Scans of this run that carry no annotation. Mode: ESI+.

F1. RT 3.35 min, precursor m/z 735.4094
70.0206 = 127
86.0553 = 85
110.0349 = 68
116.0362 = 76
120.0464 = 192
130.9693 = 104
136.0437 = 286
148.9830 = 59
183.1255 = 59
185.1399 = 265
211.1206 = 117
213.1384 = 335
217.1123 = 828
218.1123 = 72
233.1087 = 158
245.1089 = 999
246.1127 = 124
261.1059 = 102
262.1129 = 91
263.1229 = 270
264.1258 = 109
358.1982 = 76
360.1805 = 614
361.1810 = 180
376.2126 = 100
377.2125 = 85
388.1790 = 68
408.1865 = 151
464.2076 = 66
473.2685 = 157
523.2496 = 116
524.2623 = 102
602.0064 = 90
620.3410 = 89
622.0264 = 354
623.0353 = 67

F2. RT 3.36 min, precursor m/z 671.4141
70.0214 = 30
120.0467 = 68
126.0222 = 44
167.0906 = 21
171.1218 = 37
195.0884 = 53
199.1201 = 31
217.1118 = 112
245.1095 = 128
246.1131 = 23
263.1226 = 21
279.1547 = 102
280.1571 = 21
342.1702 = 51
360.1813 = 74
376.2145 = 229
377.2167 = 62
473.2709 = 999
474.2739 = 318
475.2770 = 48

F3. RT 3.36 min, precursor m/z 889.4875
136.0440 = 21
155.0525 = 32
217.1120 = 108
229.1343 = 303
230.1374 = 40
235.1240 = 45
245.1093 = 100
252.1162 = 21
263.1217 = 102
286.1613 = 118
337.2106 = 28
360.1806 = 74
365.2093 = 29
383.2197 = 999
384.2227 = 211
385.2261 = 26
399.1945 = 58
479.2609 = 22
507.2575 = 28
530.2941 = 49
627.3495 = 318
628.3536 = 123
629.3511 = 27
661.3349 = 21
790.4152 = 30
889.4863 = 155

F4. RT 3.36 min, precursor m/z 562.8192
70.0209 = 270
72.0373 = 137
101.0343 = 108
118.0513 = 213
120.0461 = 255
126.0210 = 100
167.0911 = 111
171.1222 = 748
172.1240 = 104
195.0879 = 101
199.0843 = 642
199.1213 = 312
209.0703 = 98
217.1119 = 209
227.0825 = 799
229.0973 = 375
245.1062 = 391
247.1122 = 170
292.1505 = 169
306.1306 = 98
326.1564 = 251
342.1700 = 528
343.1698 = 156
344.1695 = 999
345.1724 = 214
358.2024 = 202
427.2614 = 329
428.2661 = 115
454.2239 = 108
455.2597 = 916
456.2606 = 260
472.2849 = 467
473.2877 = 148
486.2680 = 200
555.3280 = 249
556.3304 = 113

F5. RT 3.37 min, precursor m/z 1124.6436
199.1190 = 28
296.1835 = 35
342.1691 = 107
343.1711 = 22
344.1697 = 128
359.1967 = 21
427.2647 = 32
454.2233 = 55
455.2604 = 110
456.2602 = 40
472.2345 = 88
472.2856 = 44
473.2418 = 20
486.2667 = 41
555.3250 = 49
583.3226 = 407
584.3259 = 132
585.3270 = 33
653.4035 = 69
654.4050 = 50
682.3937 = 52
683.3982 = 24
753.4637 = 20
781.4623 = 451
782.4658 = 197
783.4746 = 57
827.4296 = 29
829.4413 = 21
909.4758 = 36
926.5042 = 999
927.5076 = 493
928.5092 = 145
929.5121 = 38
1124.6439 = 355

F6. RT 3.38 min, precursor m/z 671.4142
70.0209 = 32
120.0468 = 71
126.0218 = 49
167.0900 = 23
171.1215 = 40
195.0889 = 48
199.1202 = 43
217.1117 = 126
245.1097 = 140
246.1117 = 25
263.1223 = 25
279.1547 = 110
342.1690 = 60
360.1813 = 81
361.1848 = 23
376.2136 = 241
377.2169 = 67
473.2704 = 999
474.2736 = 325
475.2764 = 44

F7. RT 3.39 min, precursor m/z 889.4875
155.0527 = 41
217.1116 = 108
229.1340 = 313
230.1379 = 40
235.1248 = 43
245.1096 = 108
263.1211 = 90
286.1598 = 130
337.2121 = 25
360.1804 = 79
365.2082 = 22
383.2196 = 999
384.2224 = 222
385.2252 = 35
399.1935 = 63
479.2585 = 21
507.2558 = 25
530.2935 = 50
627.3505 = 313
628.3535 = 128
629.3549 = 25
661.3335 = 22
790.4172 = 27
889.4869 = 154

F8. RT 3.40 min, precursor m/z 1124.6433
226.0993 = 26
245.1073 = 32
296.1809 = 36
342.1676 = 98
344.1700 = 49
345.1700 = 44
425.2097 = 29
427.2626 = 38
454.2235 = 48
455.2589 = 118
456.2733 = 36
472.2398 = 90
472.2831 = 34
473.2784 = 28
486.2713 = 50
555.3352 = 46
583.3212 = 420
584.3235 = 118
585.3210 = 43
653.3968 = 58
654.4031 = 42
682.3942 = 51
683.3882 = 26
753.4689 = 38
781.4603 = 464
782.4698 = 265
783.4733 = 54
827.4321 = 38
829.4415 = 56
878.5187 = 27
909.4875 = 31
926.5024 = 999
927.5076 = 452
928.5076 = 218
929.5166 = 30
1124.6405 = 384

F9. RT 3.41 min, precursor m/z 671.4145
70.0211 = 36
120.0460 = 77
126.0219 = 44
167.0905 = 26
171.1228 = 44
195.0896 = 58
199.1198 = 37
217.1120 = 140
245.1093 = 153
246.1136 = 25
263.1227 = 32
279.1543 = 134
280.1582 = 22
342.1693 = 48
360.1803 = 87
376.2137 = 279
377.2162 = 73
473.2710 = 999
474.2741 = 322
475.2778 = 51

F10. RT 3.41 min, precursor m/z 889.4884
136.0439 = 21
155.0519 = 40
217.1122 = 116
229.1342 = 299
230.1380 = 38
235.1247 = 40
245.1094 = 107
252.1152 = 21
263.1211 = 90
270.1284 = 24
286.1602 = 147
287.1651 = 26
337.2133 = 35
360.1808 = 59
361.1861 = 21
365.2074 = 30
383.2191 = 999
384.2225 = 226
385.2252 = 31
399.1923 = 52
507.2583 = 30
530.2949 = 51
531.3000 = 21
627.3495 = 302
628.3518 = 124
661.3355 = 24
790.4211 = 32
889.4861 = 120

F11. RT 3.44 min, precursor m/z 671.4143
70.0209 = 56
120.0467 = 67
126.0215 = 54
167.0889 = 30
171.1226 = 51
195.0889 = 63
199.1208 = 46
217.1120 = 156
218.1133 = 29
245.1092 = 140
246.1111 = 31
263.1220 = 32
279.1535 = 111
280.1567 = 28
342.1686 = 52
360.1819 = 77
361.1837 = 22
376.2134 = 239
377.2151 = 63
473.2703 = 999
474.2737 = 298
475.2773 = 39

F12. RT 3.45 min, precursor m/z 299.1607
98.9367 = 76
103.0174 = 30
110.0337 = 55
135.0717 = 176
151.0934 = 67
162.0875 = 153
163.0939 = 74
167.0663 = 999
168.0720 = 36
208.0970 = 46
234.9418 = 21
253.1507 = 182
254.1533 = 28
256.0968 = 20
299.1613 = 737

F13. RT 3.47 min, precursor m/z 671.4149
70.0212 = 40
98.0222 = 42
120.0458 = 112
126.0226 = 26
130.9706 = 28
136.0414 = 20
155.0543 = 24
171.1244 = 38
183.1270 = 35
195.0898 = 29
199.1184 = 33
217.1119 = 160
218.1157 = 28
226.0993 = 23
229.1354 = 34
230.0945 = 23
233.1427 = 21
244.1075 = 32
245.1100 = 186
247.1191 = 20
263.1224 = 41
278.1323 = 25
279.1543 = 157
280.1586 = 23
342.1681 = 84
343.1677 = 26
360.1787 = 96
365.2363 = 20
376.2124 = 256
377.2143 = 63
473.2705 = 999
474.2745 = 334
475.2767 = 68
476.2711 = 21
602.0257 = 21
668.3313 = 23

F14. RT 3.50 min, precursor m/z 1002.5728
136.0439 = 57
155.0532 = 37
213.1358 = 73
214.1407 = 25
217.1129 = 84
229.1345 = 230
230.1375 = 33
245.1101 = 55
261.1062 = 43
286.1584 = 86
337.2073 = 46
365.2101 = 21
376.2115 = 62
377.2146 = 35
380.1852 = 47
383.2195 = 999
384.2230 = 190
385.2264 = 39
388.1757 = 48
399.1992 = 55
408.1871 = 56
409.1866 = 24
473.2719 = 42
474.2756 = 27
478.2663 = 21
530.2923 = 51
592.3477 = 55
620.3447 = 67
621.3449 = 24
627.3503 = 501
628.3542 = 141
629.3527 = 37
774.4225 = 30
790.4147 = 147
791.4216 = 75
1002.5717 = 194

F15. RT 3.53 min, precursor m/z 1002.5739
136.0439 = 50
155.0518 = 33
185.1382 = 46
213.1385 = 73
217.1107 = 55
229.1345 = 251
230.0915 = 35
230.1390 = 37
245.1073 = 62
252.1183 = 23
286.1614 = 142
341.1666 = 23
344.1608 = 22
365.2130 = 23
376.2149 = 46
380.1873 = 32
383.2196 = 999
384.2222 = 232
388.1693 = 29
399.1949 = 56
408.1821 = 75
473.2705 = 49
530.2938 = 58
531.3080 = 25
592.3525 = 30
620.3460 = 86
621.3416 = 37
627.3497 = 376
628.3518 = 103
629.3553 = 41
717.4169 = 42
775.4307 = 27
790.4202 = 174
791.4166 = 66
792.4193 = 25
1002.5756 = 151

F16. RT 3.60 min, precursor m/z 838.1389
70.0204 = 32
173.1008 = 49
226.0978 = 56
230.0896 = 39
244.1109 = 48
245.0939 = 999
246.0975 = 117
296.1861 = 31
340.1518 = 115
342.1691 = 89
355.1529 = 47
357.1751 = 30
373.1616 = 35
425.2449 = 54
427.2638 = 48
453.2390 = 116
454.2403 = 32
455.2623 = 118
472.2820 = 57
473.2744 = 33
522.2597 = 36
537.3000 = 41
540.2775 = 47
555.3253 = 39
583.3230 = 305
584.3271 = 140
585.3286 = 32
635.3494 = 75
638.3507 = 66
639.3599 = 41
653.3639 = 170
654.3661 = 84
682.3893 = 32
827.4317 = 128
828.4407 = 61
834.4832 = 46

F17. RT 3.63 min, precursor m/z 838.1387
70.0207 = 61
173.0997 = 45
197.1043 = 69
217.1121 = 56
226.0966 = 80
230.0929 = 33
245.0943 = 999
246.0957 = 104
296.1814 = 66
340.1516 = 108
341.1626 = 45
342.1674 = 117
343.1736 = 38
355.1496 = 63
395.2547 = 35
409.2309 = 33
425.2441 = 36
453.2391 = 127
454.2343 = 44
455.2580 = 131
472.2906 = 72
486.2579 = 42
537.3013 = 50
555.3266 = 41
583.3218 = 263
584.3262 = 155
585.3229 = 36
635.3494 = 58
636.3444 = 65
638.3481 = 105
653.3592 = 160
654.3671 = 65
682.3926 = 44
827.4324 = 155
828.4374 = 47
834.4790 = 69

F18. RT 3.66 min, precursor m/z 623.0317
125.9580 = 43
204.9513 = 35
269.9207 = 60
274.9148 = 41
287.9317 = 41
289.9267 = 78
290.9117 = 49
291.9234 = 51
309.9381 = 38
329.9441 = 43
331.9413 = 153
333.9372 = 53
349.9517 = 43
351.9477 = 99
352.9317 = 40
353.9435 = 45
373.9539 = 52
391.9659 = 38
393.9615 = 283
395.9578 = 42
413.9688 = 165
415.9644 = 162
455.9811 = 220
457.9758 = 67
475.9891 = 228
477.9839 = 399
478.9798 = 40
540.0032 = 999
541.0062 = 103
558.0143 = 319
623.0308 = 929

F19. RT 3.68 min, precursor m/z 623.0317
125.9580 = 55
248.9601 = 34
267.9254 = 34
269.9206 = 52
287.9316 = 45
289.9283 = 77
290.9114 = 55
291.9231 = 44
309.9371 = 38
311.9334 = 40
329.9455 = 46
331.9411 = 159
333.9368 = 58
349.9533 = 34
351.9494 = 105
353.9425 = 58
373.9536 = 60
391.9663 = 35
393.9618 = 258
411.9714 = 35
413.9695 = 153
415.9647 = 170
455.9815 = 232
457.9785 = 73
475.9887 = 249
477.9843 = 373
478.9779 = 45
540.0034 = 999
541.0062 = 97
558.0148 = 367
623.0315 = 839

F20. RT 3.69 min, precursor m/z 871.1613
169.1067 = 57
197.1041 = 58
199.0835 = 133
217.1116 = 50
226.0974 = 75
227.0827 = 314
228.0854 = 70
229.0963 = 91
230.1018 = 59
245.1001 = 69
296.1809 = 85
326.1599 = 72
340.1496 = 147
342.1703 = 123
344.1700 = 999
345.1741 = 197
395.2609 = 72
453.2377 = 195
454.2361 = 110
455.2579 = 130
456.2607 = 61
472.2873 = 94
473.2751 = 68
522.2637 = 67
537.2975 = 72
555.3268 = 69
583.3239 = 569
584.3257 = 238
620.3411 = 53
635.3513 = 105
636.3365 = 67
638.3503 = 98
639.3557 = 57
653.3633 = 363
654.3652 = 140
682.3977 = 63

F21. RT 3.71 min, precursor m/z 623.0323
125.9584 = 40
245.9173 = 34
269.9198 = 57
274.9152 = 35
287.9315 = 48
289.9288 = 75
290.9126 = 50
291.9240 = 55
309.9360 = 38
311.9333 = 42
329.9455 = 47
331.9413 = 121
333.9377 = 49
349.9534 = 35
351.9488 = 95
353.9445 = 53
373.9536 = 38
391.9665 = 31
393.9614 = 258
395.9582 = 51
413.9685 = 172
415.9641 = 149
455.9820 = 227
457.9760 = 69
475.9889 = 248
477.9844 = 384
478.9839 = 40
540.0032 = 999
541.0064 = 101
558.0144 = 313
559.0165 = 40
623.0317 = 822

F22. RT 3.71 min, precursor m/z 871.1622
70.0193 = 81
120.0490 = 86
169.1072 = 155
197.1046 = 69
199.0836 = 182
200.1175 = 119
226.1011 = 72
227.0813 = 241
228.0840 = 81
229.0989 = 137
244.1066 = 126
245.0950 = 90
247.1079 = 104
296.1805 = 117
314.1735 = 82
326.1663 = 69
340.1499 = 199
342.1684 = 98
344.1696 = 999
345.1765 = 100
453.2379 = 146
454.2454 = 157
455.2619 = 210
473.2736 = 285
474.2701 = 140
486.2737 = 115
537.2959 = 81
555.3197 = 101
583.3229 = 526
584.3239 = 161
635.3522 = 91
636.3360 = 176
638.3513 = 252
653.3611 = 295
654.3644 = 146
682.3895 = 125

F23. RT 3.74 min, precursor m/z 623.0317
125.9583 = 42
267.9247 = 34
269.9200 = 58
274.9158 = 34
287.9329 = 55
289.9280 = 87
290.9126 = 59
291.9232 = 51
309.9375 = 38
311.9332 = 48
329.9461 = 38
331.9418 = 132
333.9372 = 44
349.9531 = 39
351.9490 = 94
352.9336 = 42
353.9447 = 52
373.9546 = 46
391.9672 = 42
393.9621 = 265
395.9572 = 45
411.9729 = 42
413.9688 = 170
415.9649 = 141
455.9818 = 211
457.9776 = 74
475.9886 = 237
477.9842 = 382
478.9866 = 47
540.0032 = 999
541.0059 = 91
558.0139 = 310
623.0315 = 837

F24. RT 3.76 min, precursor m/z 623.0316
125.9587 = 47
204.9513 = 36
247.9145 = 34
269.9192 = 56
287.9305 = 55
289.9286 = 84
290.9127 = 43
291.9241 = 43
292.9088 = 33
309.9380 = 44
311.9349 = 36
329.9465 = 46
331.9413 = 139
333.9387 = 44
351.9495 = 94
352.9341 = 34
353.9425 = 49
371.9577 = 31
373.9548 = 51
391.9667 = 44
393.9623 = 248
395.9599 = 41
411.9727 = 36
413.9693 = 167
415.9652 = 140
455.9808 = 190
457.9775 = 66
475.9885 = 238
477.9849 = 382
478.9834 = 38
540.0036 = 999
541.0056 = 108
558.0145 = 356
559.0178 = 33
623.0312 = 802

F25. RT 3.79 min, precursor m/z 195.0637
69.0014 = 30
70.0210 = 44
72.8935 = 31
83.0189 = 110
98.0220 = 37
109.0033 = 51
110.0351 = 304
123.0083 = 150
124.0779 = 29
132.9256 = 43
138.0348 = 999
139.0382 = 52
150.9386 = 40
154.0447 = 52
169.1059 = 23
195.0633 = 236

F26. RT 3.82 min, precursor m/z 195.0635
70.0214 = 31
72.8940 = 21
83.0194 = 75
98.0213 = 35
109.0040 = 49
110.0356 = 310
111.0191 = 30
123.0089 = 141
132.9245 = 41
138.0345 = 999
139.0373 = 55
150.9393 = 40
154.0450 = 57
195.0642 = 246

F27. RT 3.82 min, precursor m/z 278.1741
84.0401 = 77
91.0147 = 434
98.9384 = 37
103.0167 = 74
105.0332 = 639
106.0370 = 41
115.0197 = 125
116.9522 = 35
117.0351 = 653
118.0386 = 37
128.0301 = 43
129.0373 = 268
141.0388 = 122
153.0402 = 64
155.0562 = 462
165.0426 = 43
178.0517 = 310
179.0599 = 325
180.0626 = 52
190.0548 = 49
191.0605 = 999
192.0667 = 270
193.0758 = 147
203.0623 = 311
204.0695 = 328
205.0780 = 554
206.0817 = 57
207.0953 = 46
216.0699 = 41
217.0792 = 112
218.0869 = 822
219.0901 = 75
231.0968 = 73
233.1122 = 611
234.1149 = 78
278.1734 = 344

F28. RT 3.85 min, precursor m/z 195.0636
69.0008 = 35
70.0207 = 53
83.0192 = 98
98.0219 = 58
109.0036 = 64
110.0353 = 282
123.0090 = 172
132.9261 = 29
138.0346 = 999
139.0376 = 56
150.9385 = 26
154.0444 = 44
169.1073 = 22
195.0636 = 251

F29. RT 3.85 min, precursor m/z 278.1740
84.0394 = 64
91.0148 = 461
98.9373 = 99
103.0175 = 43
105.0329 = 627
106.0374 = 75
115.0192 = 93
116.9513 = 53
117.0350 = 697
118.0387 = 51
128.0284 = 42
129.0367 = 194
141.0381 = 79
142.0426 = 41
153.0409 = 51
155.0560 = 362
156.0583 = 41
165.0409 = 52
178.0514 = 245
179.0598 = 336
180.0648 = 45
190.0532 = 72
191.0606 = 999
192.0657 = 220
193.0771 = 147
203.0619 = 401
204.0700 = 301
205.0779 = 470
206.0796 = 47
217.0801 = 167
218.0873 = 702
219.0907 = 58
231.0958 = 37
233.1118 = 666
234.1138 = 51
278.1726 = 231

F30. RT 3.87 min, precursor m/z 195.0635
69.0008 = 26
70.0212 = 33
83.0196 = 87
98.0215 = 38
109.0036 = 50
110.0352 = 321
123.0085 = 207
132.9254 = 43
138.0345 = 999
139.0360 = 47
150.9384 = 37
154.0451 = 44
195.0632 = 235

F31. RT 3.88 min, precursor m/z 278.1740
84.0386 = 42
91.0145 = 537
92.0207 = 60
98.9374 = 71
105.0329 = 569
115.0196 = 151
116.9518 = 63
117.0351 = 716
118.0403 = 40
128.0295 = 50
129.0370 = 230
130.0382 = 41
134.9628 = 43
141.0390 = 47
145.0343 = 35
155.0555 = 455
178.0513 = 386
179.0588 = 404
180.0651 = 45
190.0538 = 48
191.0608 = 999
192.0673 = 252
193.0746 = 227
202.0512 = 33
203.0614 = 436
204.0707 = 346
205.0771 = 545
206.0824 = 80
207.0917 = 53
217.0789 = 105
218.0869 = 675
219.0914 = 67
231.0975 = 62
233.1116 = 665
234.1159 = 108
278.1751 = 277

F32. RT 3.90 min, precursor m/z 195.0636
68.9996 = 29
70.0211 = 29
72.8946 = 25
83.0197 = 86
98.0215 = 50
109.0039 = 58
110.0351 = 222
111.0195 = 27
123.0093 = 183
132.9256 = 40
138.0347 = 999
139.0384 = 69
150.9391 = 37
154.0448 = 58
195.0638 = 221

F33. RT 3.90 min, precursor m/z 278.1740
84.0389 = 97
91.0147 = 681
98.9363 = 250
103.0166 = 79
105.0331 = 671
115.0179 = 145
116.9506 = 145
117.0345 = 741
118.0383 = 111
128.0288 = 55
129.0367 = 358
129.0688 = 52
130.0401 = 45
141.0396 = 151
153.0396 = 49
155.0558 = 665
159.0689 = 42
178.0509 = 293
179.0593 = 450
190.0521 = 106
191.0597 = 999
192.0677 = 267
193.0762 = 217
203.0623 = 389
204.0692 = 329
205.0785 = 376
206.0803 = 111
207.0925 = 75
215.0637 = 58
216.0709 = 46
217.0844 = 125
218.0878 = 827
219.0887 = 133
233.1118 = 764
234.1165 = 127
278.1738 = 310

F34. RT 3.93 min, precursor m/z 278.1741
91.0150 = 430
98.9383 = 325
103.0170 = 82
105.0330 = 545
115.0201 = 80
116.9505 = 161
117.0345 = 658
118.0401 = 86
129.0377 = 204
141.0368 = 53
148.9839 = 59
153.0403 = 49
154.0478 = 72
155.0567 = 338
156.0594 = 69
178.0502 = 188
179.0589 = 368
190.0525 = 170
191.0615 = 999
192.0650 = 169
193.0751 = 159
203.0626 = 373
204.0694 = 214
205.0773 = 325
206.0805 = 138
217.0795 = 100
218.0869 = 578
219.0925 = 49
231.0996 = 84
233.1097 = 578
234.1149 = 69
251.0608 = 53
278.1741 = 176

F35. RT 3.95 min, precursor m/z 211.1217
69.0005 = 43
70.0213 = 167
72.0018 = 23
81.0031 = 22
82.0111 = 115
86.0555 = 96
93.0059 = 25
95.0225 = 21
98.0214 = 163
99.0249 = 20
109.0393 = 51
110.0388 = 46
111.9938 = 25
114.0561 = 65
125.0739 = 999
126.0775 = 97
127.0535 = 37
134.0295 = 26
137.0387 = 26
138.0949 = 161
148.9433 = 21
149.0787 = 23
154.0435 = 198
155.0473 = 34
155.1267 = 49
167.0908 = 73
179.0921 = 37
183.1241 = 80
209.1431 = 67
211.1229 = 129

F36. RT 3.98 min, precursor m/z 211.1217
69.0005 = 31
70.0202 = 173
82.0117 = 188
86.0570 = 103
98.0225 = 186
110.0355 = 32
114.0559 = 92
125.0377 = 32
125.0741 = 999
126.0788 = 67
127.0518 = 31
133.0387 = 29
134.0294 = 53
138.0956 = 224
147.0611 = 54
149.0799 = 49
154.0445 = 331
155.1242 = 67
167.0906 = 211
183.1247 = 116
184.1252 = 29
209.1416 = 143
211.1216 = 218

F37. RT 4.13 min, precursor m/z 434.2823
104.9532 = 49
105.0318 = 30
109.0653 = 33
117.0337 = 26
119.0394 = 116
120.0468 = 188
125.0381 = 37
130.0315 = 28
130.9675 = 27
133.0647 = 32
142.9805 = 26
158.0691 = 103
166.0572 = 35
234.9441 = 37
251.1775 = 31
252.9538 = 42
256.9511 = 29
261.0543 = 35
268.2146 = 45
285.2129 = 29
286.2212 = 28
352.2509 = 67
360.2777 = 35
370.2635 = 522
371.2699 = 94
372.2727 = 28
388.2759 = 999
389.2800 = 257
416.2716 = 71
434.2818 = 207

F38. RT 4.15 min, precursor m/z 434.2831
98.9406 = 41
119.0406 = 156
120.0480 = 235
130.0320 = 70
130.9691 = 38
186.1070 = 51
216.9294 = 51
234.9404 = 70
235.1103 = 39
250.2003 = 119
252.9565 = 76
268.2121 = 70
370.2629 = 553
371.2672 = 202
372.2744 = 40
374.9281 = 39
388.2754 = 999
389.2773 = 286
416.2754 = 93
434.2835 = 263

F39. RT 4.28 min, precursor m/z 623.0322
125.9578 = 49
269.9200 = 42
287.9312 = 44
289.9272 = 87
290.9134 = 49
291.9239 = 48
329.9470 = 42
331.9420 = 128
333.9378 = 46
351.9485 = 97
352.9345 = 37
353.9441 = 51
373.9547 = 49
391.9670 = 38
393.9621 = 258
395.9572 = 52
413.9688 = 158
415.9649 = 167
455.9809 = 188
457.9762 = 63
475.9883 = 238
477.9846 = 410
478.9840 = 40
540.0030 = 999
541.0063 = 105
558.0146 = 342
623.0317 = 894

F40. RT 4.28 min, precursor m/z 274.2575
88.0359 = 153
91.0146 = 114
98.9372 = 77
102.0530 = 90
106.0481 = 85
116.9508 = 59
178.0543 = 47
205.0777 = 68
218.0852 = 59
256.2459 = 329
274.2570 = 999

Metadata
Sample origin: Paenibacillus
Instrument: impact HD
Preparation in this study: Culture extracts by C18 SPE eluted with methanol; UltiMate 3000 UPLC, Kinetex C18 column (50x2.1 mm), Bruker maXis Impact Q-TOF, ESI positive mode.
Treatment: coffee extract
Time: 96 h
Medium: BHI
Material: bacterial culture extract
Study: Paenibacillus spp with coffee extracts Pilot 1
